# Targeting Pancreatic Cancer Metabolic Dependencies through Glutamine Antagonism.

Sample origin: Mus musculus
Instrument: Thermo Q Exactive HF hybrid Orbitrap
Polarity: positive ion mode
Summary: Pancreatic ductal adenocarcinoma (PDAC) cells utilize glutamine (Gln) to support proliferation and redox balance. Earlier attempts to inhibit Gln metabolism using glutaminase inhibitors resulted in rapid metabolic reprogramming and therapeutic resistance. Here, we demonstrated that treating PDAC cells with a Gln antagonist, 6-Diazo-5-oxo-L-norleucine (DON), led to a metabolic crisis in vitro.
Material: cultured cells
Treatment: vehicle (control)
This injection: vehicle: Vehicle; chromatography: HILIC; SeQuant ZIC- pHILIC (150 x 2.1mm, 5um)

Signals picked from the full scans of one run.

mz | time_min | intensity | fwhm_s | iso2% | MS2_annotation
150.055 | 5.41 | 6.4e5 | 16 | - |
168.065 | 5.41 | 6.0e5 | 17 | - |
229.154 | 5.48 | 3.9e5 | 35 | - |
92.037 | 5.65 | 3.9e5 | 430 | - |
213.098 | 5.72 | 3.2e6 | 76 | - |
268.103 | 5.85 | 5.8e6 | 22 | 1 |
149.023 | 6.00 | 2.5e5 | 110 | - |
186.124 | 6.04 | 3.6e5 | 272 | - |
138.034 | 6.08 | 4.4e5 | 19 | - |
134.027 | 6.08 | 3.5e5 | 17 | - |
150.112 | 6.13 | 1.3e6 | 16 | - |
136.062 | 6.20 | 2.6e7 | 17 | - |
137.059 | 6.20 | 3.5e5 | 11 | - |
220.118 | 6.24 | 2.1e6 | 24 | - |
223.949 | 6.24 | 5.8e5 | 78 | 37 |
171.149 | 6.26 | 3.8e5 | 42 | - |
213.098 | 6.31 | 3.6e6 | 32 | - |
213.098 | 6.49 | 3.8e6 | 9 | - |
114.066 | 6.49 | 1.0e6 | 15 | - |
213.098 | 6.63 | 4.0e6 | 9 | - |
113.035 | 6.70 | 1.2e6 | 17 | - |
213.098 | 6.77 | 4.5e6 | 29 | - |
118.065 | 6.79 | 5.1e5 | 15 | - |
166.086 | 6.81 | 2.1e7 | 18 | - |
120.081 | 6.81 | 1.8e7 | 18 | - | C8H10N+
103.054 | 6.81 | 1.4e6 | 16 | - |
176.113 | 6.84 | 2.6e7 | 19 | - |
129.105 | 6.84 | 1.9e7 | 18 | - |
128.101 | 6.84 | 1.1e6 | 16 | - |
124.085 | 6.84 | 3.1e5 | 18 | - |
175.110 | 6.86 | 1.7e6 | 15 | - |
111.081 | 6.86 | 1.4e6 | 18 | - |
137.017 | 6.86 | 3.0e5 | 7 | - |
312.151 | 6.91 | 7.1e5 | 12 | - |
137.074 | 6.91 | 3.9e5 | 6 | - |
137.016 | 6.91 | 3.6e5 | 5 | - |
121.983 | 6.91 | 2.7e5 | 9 | - |
302.124 | 6.93 | 5.4e5 | 13 | - |
121.982 | 6.93 | 2.5e5 | 8 | - |
137.046 | 6.97 | 1.4e8 | 20 | - |
